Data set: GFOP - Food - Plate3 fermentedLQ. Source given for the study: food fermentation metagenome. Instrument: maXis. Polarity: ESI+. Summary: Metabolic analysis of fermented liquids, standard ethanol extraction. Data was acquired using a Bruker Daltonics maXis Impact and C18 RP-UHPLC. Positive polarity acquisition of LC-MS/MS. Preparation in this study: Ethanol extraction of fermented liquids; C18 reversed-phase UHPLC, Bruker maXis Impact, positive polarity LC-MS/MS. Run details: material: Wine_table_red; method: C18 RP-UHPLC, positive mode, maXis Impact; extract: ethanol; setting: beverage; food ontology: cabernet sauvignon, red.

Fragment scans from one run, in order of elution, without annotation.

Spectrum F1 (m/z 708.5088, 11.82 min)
productMz: [158.9657, 337.1077, 365.1382, 439.2016, 495.2646, 496.2737, 551.3282, 552.3294, 553.3374, 607.3907, 608.3931, 663.4538, 664.4589, 665.4702]
rel: [6, 9, 24, 10, 58, 22, 92, 50, 8, 98, 44, 100, 38, 10]

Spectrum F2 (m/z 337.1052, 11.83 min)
productMz: [135.0047, 160.0338, 337.1052]
rel: [12, 4, 100]

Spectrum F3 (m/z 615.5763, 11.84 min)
productMz: [135.0024, 207.0257, 337.1063, 338.1084, 615.5808]
rel: [2, 2, 1, 1, 100]

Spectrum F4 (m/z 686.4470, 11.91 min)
productMz: [135.0037, 160.0330, 337.1043, 417.2439, 475.2924, 533.3359, 670.7857, 671.1263, 683.4279, 686.4511]
rel: [5, 3, 4, 5, 4, 3, 8, 4, 7, 100]

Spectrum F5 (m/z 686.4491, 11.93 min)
productMz: [135.0047, 191.0287, 254.2364, 365.7181, 417.2507, 481.3065, 482.3157, 649.4084, 670.7769, 671.1097, 671.4547, 671.7798, 683.4365, 686.4504]
rel: [5, 3, 3, 5, 6, 4, 3, 4, 4, 8, 3, 3, 4, 100]

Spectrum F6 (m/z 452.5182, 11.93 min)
productMz: [132.9891, 184.9823, 452.5199]
rel: [6, 5, 100]

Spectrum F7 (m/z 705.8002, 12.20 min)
productMz: [135.0046, 200.1233, 337.1087, 365.1386, 366.1332, 452.2812, 453.2864, 475.2828, 481.3041, 510.3208, 649.4113, 690.1260, 690.4570, 705.7974]
rel: [7, 7, 6, 25, 8, 8, 5, 6, 5, 5, 5, 9, 5, 100]

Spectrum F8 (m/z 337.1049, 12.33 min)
productMz: [135.0033, 335.2281, 337.1057]
rel: [25, 5, 100]

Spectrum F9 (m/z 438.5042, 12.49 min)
productMz: [132.9895, 135.0033, 184.9846, 438.5027]
rel: [5, 23, 4, 100]

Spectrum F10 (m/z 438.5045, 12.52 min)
productMz: [135.0042, 203.0520, 438.5038]
rel: [23, 5, 100]

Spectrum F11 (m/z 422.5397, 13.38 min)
productMz: [131.0020, 149.0121, 167.0265, 236.9264, 310.0065]
rel: [100, 74, 32, 14, 16]

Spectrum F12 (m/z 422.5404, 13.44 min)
productMz: [131.0042, 149.0110, 167.0269, 204.9752, 247.9124]
rel: [93, 100, 37, 15, 17]
